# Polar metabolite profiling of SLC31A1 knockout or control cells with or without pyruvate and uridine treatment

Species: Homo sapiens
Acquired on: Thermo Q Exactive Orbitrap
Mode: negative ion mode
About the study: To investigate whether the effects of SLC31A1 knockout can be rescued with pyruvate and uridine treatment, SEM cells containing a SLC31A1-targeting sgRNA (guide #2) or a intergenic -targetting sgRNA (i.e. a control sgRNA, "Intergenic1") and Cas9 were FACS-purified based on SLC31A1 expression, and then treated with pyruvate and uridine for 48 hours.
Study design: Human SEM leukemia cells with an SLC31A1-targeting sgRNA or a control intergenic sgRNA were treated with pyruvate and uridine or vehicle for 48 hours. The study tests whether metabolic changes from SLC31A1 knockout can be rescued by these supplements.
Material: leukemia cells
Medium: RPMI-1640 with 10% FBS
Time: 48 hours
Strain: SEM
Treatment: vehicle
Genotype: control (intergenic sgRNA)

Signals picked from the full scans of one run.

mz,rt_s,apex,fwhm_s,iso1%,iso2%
232.925,790,1.3e5,7,-,-
112.988,791,2.2e5,8,-,-
419.047,793,4.2e5,22,18,-
265.020,793,7.5e4,19,-,-
387.058,794,2.0e5,17,-,-
373.042,796,2.4e5,20,-,-
345.059,796,9.6e4,11,-,-
123.056,796,7.7e4,339,-,-
112.988,797,1.9e5,6,-,-
216.052,799,2.4e5,14,-,-
146.046,799,9.8e4,26,-,-
289.020,800,3.7e5,14,14,-
284.041,800,7.3e4,11,-,-
128.035,801,9.5e5,107,-,-
240.052,801,6.5e5,11,10,-
342.045,801,5.8e5,12,11,-
364.027,801,1.3e5,11,-,-
663.117,801,1.2e5,9,25,14
172.062,801,1.1e5,12,-,-
487.073,801,9.1e4,20,38,-
635.094,801,7.9e4,10,26,-
467.069,801,7.8e4,73,31,-
424.036,802,9.1e4,14,46,-
275.041,802,1.4e6,17,10,2
110.025,802,3.6e5,192,-,-
227.020,802,2.2e5,34,-,-
159.528,802,2.1e5,12,-,-
479.068,802,2.0e5,88,-,-
200.998,802,1.8e5,362,-,-
437.058,802,1.6e5,21,17,-
533.079,802,1.1e5,22,-,-
355.052,802,9.7e4,11,-,-
135.945,802,9.3e4,287,-,-
197.010,804,2.8e5,26,-,-
433.063,805,1.8e5,63,-,-
331.031,807,3.3e5,85,15,-
435.079,808,2.4e5,70,-,-
273.025,808,2.0e5,19,-,-
145.014,818,1.1e6,34,-,-
393.032,818,1.2e5,16,17,-
445.063,818,9.6e4,34,18,-
370.042,818,7.4e4,18,-,-
259.010,819,1.9e5,14,12,-
153.113,819,8.3e4,22,-,-
285.026,822,1.8e5,19,11,-
112.988,824,2.1e5,8,-,-
395.048,827,7.8e4,17,-,-
112.988,828,2.4e5,5,-,-
271.010,828,1.8e5,16,10,-
359.063,830,1.1e5,23,-,-
275.041,835,6.1e5,12,12,-
170.010,835,1.2e5,155,-,-
541.068,835,1.2e5,18,22,-
254.982,844,1.4e5,15,-,-
156.078,844,7.2e4,26,-,-
131.083,845,6.9e5,23,7,-
214.000,845,3.2e5,110,-,-
174.108,847,1.8e5,22,-,-
138.094,847,1.5e5,20,-,-
178.060,849,1.4e5,25,-,-
183.113,850,6.7e5,23,-,-
195.087,850,2.9e5,26,-,-
369.199,850,8.5e4,20,-,-
205.095,850,7.6e4,26,-,-
235.079,852,8.9e4,25,-,-
145.014,853,9.9e5,179,-,-
112.988,853,1.7e5,6,-,-
116.929,863,2.7e5,79,-,-
417.068,864,1.3e5,90,-,-
198.955,866,1.2e5,304,-,-
507.064,868,1.0e5,36,20,-
194.906,870,2.7e5,93,-,-
213.982,872,3.4e5,30,-,-
112.988,872,1.8e5,9,-,-
373.042,872,1.1e5,15,22,-
254.982,872,9.7e4,13,-,-
112.988,878,1.5e5,8,-,-
432.943,880,7.3e4,16,-,-
366.971,881,9.0e4,27,-,-
168.984,881,8.2e4,26,-,-
322.981,885,8.9e4,26,18,-
112.988,886,1.5e5,6,-,-
275.041,886,1.1e5,14,-,-
444.948,886,1.0e5,17,18,-
238.892,886,8.2e4,21,-,-
258.921,889,1.9e5,214,-,-
112.988,892,1.6e5,6,-,-
112.988,898,1.6e5,6,-,-
503.049,898,9.4e4,12,20,-
382.966,901,1.3e5,22,-,-
141.002,904,1.5e5,17,-,-
112.988,904,1.4e5,6,-,-
228.999,904,1.3e5,12,-,-
335.008,906,8.8e4,20,-,-
479.069,909,1.0e5,38,34,-
336.899,917,7.0e4,103,-,-
112.988,923,1.6e5,11,-,-
88.004,926,2.8e5,39,-,-
112.988,928,1.3e5,5,-,-
363.978,929,1.7e5,17,16,-
406.903,931,1.4e5,176,-,-
110.025,932,2.2e5,39,-,-
80.965,936,6.0e5,14,-,-
127.004,939,4.4e5,54,-,-
112.988,939,1.4e5,12,-,-
237.125,942,1.0e5,356,-,-
381.988,946,1.1e5,17,-,-
129.019,948,9.8e5,14,-,-
80.965,956,6.3e5,16,-,-
140.966,956,7.0e4,173,-,-
112.988,957,1.4e5,16,-,-
298.914,959,8.5e4,178,-,-
129.019,960,1.1e6,11,-,-
96.970,960,3.7e5,14,-,-
232.925,960,1.5e5,137,-,-
119.035,960,8.8e4,25,-,-
533.059,963,7.1e4,18,23,-
112.988,964,1.4e5,12,-,-
166.055,967,1.0e5,333,-,-
128.035,970,8.3e5,53,-,-
172.958,970,8.0e5,227,-,-
154.948,970,3.2e5,227,-,-
88.004,971,2.9e5,28,-,-
129.019,973,9.4e5,17,-,-
328.926,978,2.1e5,171,-,-
80.965,982,5.8e5,8,-,-
110.025,985,2.5e5,44,-,-
119.035,985,7.6e4,22,-,-
128.035,987,8.3e5,19,-,-
80.965,992,5.8e5,12,-,-
96.977,995,1.2e5,26,-,-
250.948,996,1.6e5,173,-,-
173.958,998,8.5e4,213,-,-
96.970,999,3.1e5,17,-,-
138.020,1001,1.3e6,62,-,-
94.993,1002,2.2e5,123,-,-
88.004,1006,2.9e5,36,-,-
112.988,1010,1.2e5,8,-,-
94.993,1012,2.2e5,9,-,-
80.965,1013,5.8e5,17,-,-
112.988,1020,1.3e5,12,-,-
154.960,1021,1.1e5,112,-,-
96.977,1023,1.1e5,20,-,-
127.004,1026,3.4e5,20,-,-
314.886,1027,9.2e4,138,-,-
254.919,1033,9.6e4,103,-,-
365.993,1034,1.0e5,25,-,-
129.019,1035,9.6e5,19,-,-
80.965,1035,5.9e5,16,-,-
96.970,1035,3.2e5,51,-,-
88.004,1035,2.9e5,9,-,-
110.025,1035,2.6e5,40,-,-
172.971,1040,1.2e5,166,-,-
96.977,1040,1.2e5,9,-,-
88.004,1043,2.7e5,38,-,-
180.958,1043,1.1e5,152,-,-
204.914,1046,9.6e4,81,-,-
244.906,1048,1.1e5,37,-,-
310.878,1049,8.2e4,23,-,-
416.842,1050,7.2e4,8,-,-
350.871,1050,7.1e4,11,-,-
94.993,1051,2.6e5,48,-,-
80.965,1052,5.7e5,148,-,-
99.009,1052,4.2e5,129,-,-
127.004,1052,3.6e5,29,7,-
80.012,1054,4.4e5,6,-,-
112.988,1054,1.3e5,11,-,-
129.019,1055,8.9e5,12,-,-
120.972,1055,1.0e5,87,-,-
966.018,1057,7.8e4,6,-,-
803.075,1058,1.1e5,6,-,-
119.035,1058,9.2e4,31,-,-
228.837,1060,7.2e4,4,-,-
112.988,1061,1.8e5,13,-,-
246.930,1061,1.3e5,3,-,-
895.708,1061,1.1e5,7,-,-
124.002,1063,5.0e5,9,-,-
110.025,1063,3.0e5,133,-,-
706.784,1063,1.6e5,6,-,-
138.999,1063,1.5e5,4,-,-
456.836,1063,7.4e4,4,-,-
386.882,1063,7.0e4,9,-,-
226.018,1064,1.1e6,90,13,-
246.898,1064,4.8e5,20,-,-
286.891,1064,4.3e5,22,-,-
392.856,1064,3.1e5,15,-,-
726.781,1064,2.0e5,6,-,-
388.888,1064,1.9e5,19,-,-
163.015,1064,1.9e5,12,-,-
140.934,1064,1.5e5,12,-,-
96.009,1064,1.2e5,350,-,-
349.390,1064,9.5e4,8,-,-
86.025,1064,9.1e4,336,-,-
601.804,1064,7.2e4,4,-,-
284.958,1064,7.1e4,9,-,-
698.278,1064,7.1e4,3,-,-
878.215,1066,2.5e5,6,-,-
873.718,1066,2.4e5,7,-,-
979.348,1066,1.9e5,6,-,-
165.974,1066,1.9e5,7,-,-
